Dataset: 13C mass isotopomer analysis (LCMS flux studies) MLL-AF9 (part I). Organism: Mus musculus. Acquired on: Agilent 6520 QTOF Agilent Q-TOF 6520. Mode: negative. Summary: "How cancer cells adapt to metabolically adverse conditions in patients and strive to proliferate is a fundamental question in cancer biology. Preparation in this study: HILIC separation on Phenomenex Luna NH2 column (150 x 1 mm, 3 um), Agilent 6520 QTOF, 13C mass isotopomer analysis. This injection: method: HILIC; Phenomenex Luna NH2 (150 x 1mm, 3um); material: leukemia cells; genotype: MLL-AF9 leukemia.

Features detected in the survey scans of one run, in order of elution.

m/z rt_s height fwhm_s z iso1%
443.232 19 1.7e3 12 - -
769.554 29 1.4e3 21 - -
707.586 29 1.3e3 46 - -
702.532 29 1.3e3 28 - -
756.567 30 1.5e3 76 - -
679.527 32 1.6e3 16 - -
715.185 34 1.3e3 71 - -
368.249 35 2.0e3 8 - -
752.556 35 1.6e3 18 - -
515.274 36 1.5e3 8 1 41
359.114 37 1.3e3 12 - -
330.920 39 1.7e3 19 - -
359.117 42 1.3e3 29 - -
674.491 43 1.3e3 22 - -
605.472 44 2.6e3 12 - -
443.234 44 2.2e3 17 - -
249.972 45 1.3e3 7 - -
629.503 49 2.8e3 35 - -
676.503 50 1.6e3 67 - -
326.032 52 1.7e3 22 - -
674.498 53 1.5e3 6 - -
466.150 54 1.8e3 9 - -
896.019 57 1.5e3 9 - -
855.975 57 1.5e3 7 - -
705.992 58 1.9e3 7 - -
572.481 58 1.5e3 53 - -
256.237 58 1.2e3 24 - -
443.234 61 2.1e3 39 - -
580.080 61 1.5e3 70 - -
312.908 62 1.7e3 66 - -
517.148 64 1.6e3 50 - -
171.139 66 1.6e3 7 - -
249.974 66 1.3e3 36 - -
283.265 67 2.7e3 11 - -
345.089 67 2.4e3 79 - -
289.058 67 2.2e3 39 - -
393.278 67 1.4e3 35 - -
674.507 69 1.6e3 19 - -
704.613 69 1.6e3 15 - -
261.057 69 1.4e3 26 - -
141.016 73 1.3e3 30 - -
676.495 74 1.7e3 21 - -
773.152 74 1.3e3 23 - -
630.511 76 1.6e3 28 - -
359.119 76 1.3e3 21 - -
833.613 78 1.3e3 28 - -
407.154 79 1.4e3 58 - -
401.045 81 1.6e3 23 - -
504.098 81 1.4e3 15 - -
629.495 83 4.3e3 40 1 52
703.522 83 1.6e3 29 - -
679.520 85 3.0e3 41 - -
654.550 86 3.1e3 49 1 54
674.525 86 1.6e3 9 - -
777.566 86 1.5e3 14 - -
479.172 86 1.3e3 69 - -
779.579 86 1.3e3 52 - -
702.532 87 2.6e3 47 - -
850.657 88 1.6e3 16 - -
652.543 89 4.9e3 28 1 56
729.562 89 2.4e3 49 1 51
707.589 89 1.4e3 34 - -
635.501 89 1.4e3 34 - -
726.543 90 3.2e3 28 1 53
671.267 90 3.2e3 4 - -
672.600 90 2.3e3 77 - -
704.614 90 1.8e3 10 - -
667.601 90 1.7e3 6 - -
205.159 90 1.6e3 4 - -
822.617 90 1.5e3 74 - -
790.594 91 1.4e3 23 - -
407.255 92 4.4e3 6 1 25
473.217 92 3.7e3 6 - -
515.274 93 2.3e3 11 - -
160.841 94 2.6e3 12 - -
543.278 94 1.5e3 8 - -
516.267 94 1.4e3 12 - -
388.131 95 6.1e3 9 - -
329.093 95 4.7e3 10 - -
390.128 95 3.0e3 7 - -
330.080 95 2.9e3 12 - -
288.067 95 2.8e3 10 - -
389.119 95 2.8e3 7 - -
141.016 95 2.7e3 16 - -
303.077 95 2.3e3 9 - -
415.176 95 1.9e3 14 - -
502.244 95 1.8e3 7 - -
332.097 95 1.8e3 6 - -
197.808 95 1.7e3 9 - -
356.991 95 1.7e3 8 - -
195.809 95 1.7e3 15 - -
374.137 95 1.6e3 7 - -
290.069 95 1.6e3 7 - -
528.264 95 1.3e3 6 - -
318.072 95 1.3e3 6 - -
276.049 96 2.8e3 11 - -
317.093 96 2.7e3 8 - -
422.112 96 2.4e3 6 - -
424.098 96 2.2e3 11 - -
431.178 96 2.1e3 10 - -
316.065 96 2.1e3 9 - -
503.270 96 2.1e3 20 - -
425.089 96 1.9e3 9 - -
333.105 96 1.9e3 9 - -
261.055 96 1.8e3 28 - -
450.106 96 1.7e3 7 - -
501.257 96 1.6e3 7 - -
981.027 96 1.4e3 5 - -
663.337 96 1.3e3 6 - -
312.907 97 6.0e3 8 - -
331.103 97 5.4e3 11 - -
257.924 97 4.0e3 10 - -
276.931 97 2.5e3 8 - -
304.065 97 2.3e3 9 - -
501.264 97 2.1e3 23 - -
372.134 97 2.0e3 14 - -
159.844 97 1.9e3 10 - -
517.266 97 1.5e3 7 - -
391.123 97 1.4e3 7 - -
329.921 97 1.4e3 8 - -
215.033 97 1.3e3 10 - -
360.142 97 1.3e3 10 - -
330.918 98 4.9e3 9 - -
144.869 98 4.8e3 13 - -
336.897 98 4.0e3 7 1 33
288.909 98 3.4e3 9 - -
618.235 98 2.6e3 15 - -
130.887 98 2.5e3 8 - -
161.840 98 2.1e3 7 - -
195.032 98 2.1e3 10 - -
486.246 98 2.0e3 12 - -
196.902 98 1.9e3 9 - -
529.280 98 1.8e3 11 - -
374.143 98 1.7e3 7 - -
648.285 98 1.6e3 9 - -
174.955 98 1.5e3 9 - -
488.259 98 1.4e3 11 - -
287.910 98 1.4e3 6 - -
433.170 98 1.3e3 11 - -
634.246 99 6.0e3 11 - -
146.865 99 4.7e3 12 - -
259.920 99 3.4e3 9 - -
233.923 99 3.3e3 8 - -
234.922 99 3.2e3 8 - -
192.957 99 3.0e3 12 - -
162.838 99 2.9e3 13 - -
130.889 99 2.9e3 8 - -
136.936 99 2.6e3 10 - -
317.096 99 2.5e3 11 - -
314.904 99 2.4e3 8 - -
332.916 99 2.3e3 9 - -
173.957 99 2.3e3 7 - -
306.074 99 2.1e3 13 - -
292.891 99 2.1e3 11 - -
670.222 99 2.1e3 10 - -
214.913 99 1.9e3 8 - -
260.919 99 1.9e3 11 - -
513.288 99 1.7e3 13 - -
331.916 99 1.6e3 11 - -
640.281 99 1.5e3 14 - -
364.889 99 1.5e3 9 - -
148.863 99 1.4e3 12 - -
311.910 99 1.4e3 11 - -
198.954 99 1.3e3 24 - -
358.154 99 1.3e3 18 - -
470.253 100 3.3e3 16 - -
636.245 100 2.7e3 10 - -
134.893 100 2.2e3 12 - -
197.806 101 2.4e3 6 - -
631.508 101 2.1e3 4 - -
617.241 102 2.2e3 14 - -
538.256 103 4.7e3 7 - -
511.224 103 2.7e3 6 - -
684.239 104 2.1e3 5 - -
472.253 104 1.9e3 13 - -
426.304 104 1.3e3 4 - -
471.253 105 3.4e3 12 - -
487.279 105 2.9e3 19 - -
721.149 105 2.5e3 17 1 42
608.287 105 1.9e3 9 - -
489.271 105 1.8e3 14 1 44
720.152 105 1.5e3 16 - -
458.225 105 1.5e3 16 - -
321.076 105 1.3e3 7 - -
723.593 106 4.1e3 10 - -
410.255 106 3.8e3 5 - -
458.217 106 1.6e3 18 - -
444.235 106 1.6e3 19 - -
516.296 106 1.5e3 5 - -
646.132 106 1.4e3 14 - -
794.171 106 1.3e3 22 - -
502.262 106 1.3e3 12 - -
437.135 106 1.2e3 7 - -
513.299 107 1.8e3 8 - -
981.019 107 1.6e3 24 - -
527.277 107 1.5e3 25 - -
374.247 108 2.8e3 10 - -
621.319 108 1.8e3 16 - -
531.295 108 1.8e3 7 - -
359.126 108 1.8e3 6 - -
793.166 108 1.6e3 25 - -
599.361 108 1.3e3 5 - -
515.285 109 3.6e3 28 - -
607.288 109 3.4e3 17 1 37
585.342 109 2.2e3 16 1 54
719.151 109 2.1e3 20 - -
571.314 109 1.6e3 13 - -
513.292 109 1.6e3 10 - -
345.111 109 1.3e3 16 - -
375.273 110 3.8e3 7 - -
343.169 110 3.1e3 16 1 26
451.323 110 2.3e3 19 - -
221.154 110 2.2e3 22 - -
297.242 110 2.2e3 13 - -
381.250 110 2.0e3 13 - -
645.129 110 2.0e3 15 - -
572.320 110 1.9e3 10 - -
477.351 110 1.5e3 6 - -
437.139 110 1.4e3 21 - -
667.303 110 1.3e3 11 - -
800.496 110 1.2e3 15 - -
392.286 111 3.9e3 13 - -
289.215 111 2.1e3 13 - -
361.259 111 2.0e3 16 - -
528.289 111 1.4e3 17 - -
716.608 112 3.9e3 23 - -
463.325 112 3.1e3 13 - -
149.009 112 2.2e3 18 - -
450.346 112 2.1e3 14 - -
441.285 112 2.0e3 14 - -
782.586 112 1.8e3 6 - -
373.295 112 1.6e3 17 - -
314.080 112 1.5e3 16 - -
466.306 112 1.4e3 11 - -
225.023 112 1.3e3 6 - -
313.080 113 5.6e3 21 - -
766.538 113 4.2e3 17 1 59
427.304 113 3.2e3 21 - -
375.280 113 3.1e3 15 - -
466.163 113 2.4e3 12 - -
556.319 113 2.4e3 13 - -
369.243 113 2.3e3 13 - -
492.359 113 2.0e3 15 - -
387.278 113 1.9e3 12 - -
609.287 113 1.6e3 17 - -
475.354 113 1.6e3 11 1 48
297.047 113 1.5e3 25 - -
579.348 113 1.4e3 12 - -
388.286 113 1.2e3 11 - -
530.300 114 5.8e3 15 1 32
219.174 114 3.4e3 16 - -
519.109 114 3.2e3 18 1 43
533.392 114 2.5e3 10 - -
371.277 114 2.0e3 11 - -
558.326 114 1.7e3 15 - -
533.125 114 1.7e3 17 - -
647.127 114 1.6e3 17 - -
412.262 114 1.6e3 20 - -
224.028 114 1.5e3 17 - -
572.313 114 1.5e3 13 - -
422.146 115 5.2e3 17 - -
818.489 115 4.8e3 15 1 54
554.340 115 3.7e3 14 - -
461.340 115 2.9e3 4 1 47
452.174 115 2.8e3 23 - -
473.377 115 2.5e3 13 - -
495.298 115 2.2e3 14 - -
516.312 115 2.0e3 13 - -
453.326 115 1.9e3 16 - -
121.035 115 1.8e3 15 - -
279.231 115 1.7e3 17 - -
724.986 115 1.3e3 10 - -
399.305 115 1.3e3 12 - -
778.578 116 5.3e3 17 1 50
768.553 116 3.3e3 20 - -
674.518 116 2.9e3 11 - -
281.247 116 2.5e3 21 - -
424.143 116 2.2e3 18 - -
724.496 116 1.9e3 10 - -
480.306 116 1.8e3 12 - -
436.295 116 1.5e3 6 - -
303.233 116 1.3e3 11 - -
776.562 117 4.8e3 14 1 58
793.578 117 1.3e3 10 - -
869.677 118 5.7e3 14 1 67
804.604 118 4.5e3 17 1 58
872.671 118 1.4e3 8 - -
725.516 118 1.3e3 19 - -
780.572 119 5.0e3 21 1 54
435.291 119 4.7e3 13 - -
873.703 119 2.6e3 18 - -
401.323 119 2.6e3 16 - -
333.226 119 1.7e3 15 - -
336.326 119 1.3e3 16 - -
600.515 120 5.4e3 16 - -
533.397 120 4.9e3 6 1 41
539.324 120 3.4e3 9 1 50
676.552 120 3.2e3 13 - -
794.560 120 2.6e3 15 - -
460.331 120 2.5e3 16 - -
729.423 120 2.4e3 11 1 67
311.295 120 2.1e3 13 - -
519.349 120 1.8e3 9 - -
558.501 120 1.7e3 33 - -
874.675 120 1.7e3 18 1 66
910.685 120 1.3e3 12 1 58
225.149 120 1.3e3 4 - -
856.643 120 1.3e3 9 - -
599.521 121 5.8e3 8 - -
782.639 121 4.6e3 7 1 57
690.635 121 4.4e3 6 - -
754.565 121 4.0e3 31 - -
575.452 121 3.1e3 8 - -
757.601 121 2.9e3 20 - -
392.279 121 2.6e3 6 - -
756.573 121 2.4e3 19 - -
577.445 121 2.3e3 10 - -
477.362 121 2.2e3 18 - -
769.559 121 1.7e3 26 - -
717.599 121 1.7e3 15 - -
638.558 121 1.7e3 11 - -
699.587 121 1.3e3 19 - -
923.523 121 1.2e3 7 - -
835.627 122 5.3e3 31 - -
836.623 122 4.7e3 27 1 49
411.260 122 4.5e3 12 - -
796.571 122 4.1e3 17 - -
798.626 122 4.1e3 10 1 58
693.652 122 3.4e3 11 - -
858.624 122 3.1e3 19 1 64
810.662 122 2.8e3 10 - -
868.689 122 2.4e3 15 - -
574.495 122 2.2e3 27 - -
886.651 122 2.0e3 15 1 70
479.363 122 1.9e3 13 - -
495.306 122 1.9e3 9 - -
833.610 122 1.6e3 28 - -
129.091 122 1.5e3 40 - -
793.595 122 1.5e3 18 - -
600.371 122 1.5e3 15 - -
811.680 122 1.4e3 6 - -
380.265 122 1.3e3 13 - -
708.645 123 5.4e3 15 1 50
793.311 123 2.8e3 12 1 68
381.257 123 2.5e3 17 - -
765.400 123 2.3e3 16 1 68
862.648 123 2.2e3 29 - -
688.411 123 2.1e3 10 - -
566.553 123 1.7e3 12 - -
345.117 123 1.5e3 9 - -
864.653 123 1.2e3 18 - -
809.623 124 3.3e3 7 - -
289.086 124 2.9e3 10 1 25
240.060 124 1.9e3 26 - -
731.574 124 1.9e3 12 - -
795.602 124 1.7e3 25 - -
758.611 124 1.4e3 9 - -
646.608 125 2.8e3 12 1 44
797.572 125 2.4e3 25 - -
816.614 125 2.1e3 13 1 54
377.290 125 2.1e3 12 - -
794.575 125 1.8e3 8 - -
779.590 125 1.7e3 5 - -
861.644 125 1.7e3 7 - -
279.233 125 1.5e3 5 - -
638.545 125 1.5e3 5 - -
572.500 125 1.4e3 11 - -
829.585 125 1.4e3 6 - -
744.554 126 3.3e3 7 - -
637.503 126 2.8e3 7 - -
381.264 126 2.8e3 15 - -
377.296 126 2.3e3 9 - -
756.561 126 2.1e3 15 - -
515.428 126 1.7e3 7 - -
374.299 126 1.5e3 15 - -
380.274 126 1.4e3 12 - -
435.320 127 5.8e3 6 - -
735.577 127 4.6e3 19 - -
648.628 127 1.5e3 21 - -
785.665 127 1.4e3 10 - -
457.345 127 1.3e3 12 - -
761.591 127 1.3e3 6 - -
790.600 128 4.7e3 20 1 61
613.499 128 1.7e3 19 - -
828.598 128 1.6e3 12 - -
501.410 128 1.4e3 13 - -
843.642 129 4.5e3 21 - -
372.303 129 3.6e3 15 - -
717.587 129 1.8e3 15 - -
739.338 130 4.3e3 13 1 53
435.325 131 5.7e3 10 1 32
706.615 131 5.4e3 8 - -
715.437 131 3.1e3 8 1 46
691.559 132 5.3e3 10 - -
211.134 132 2.2e3 7 - -
674.589 133 3.2e3 7 - -
997.010 133 2.5e3 14 - -
460.362 133 2.1e3 9 - -
459.362 134 5.8e3 14 1 31
734.581 134 4.5e3 18 - -
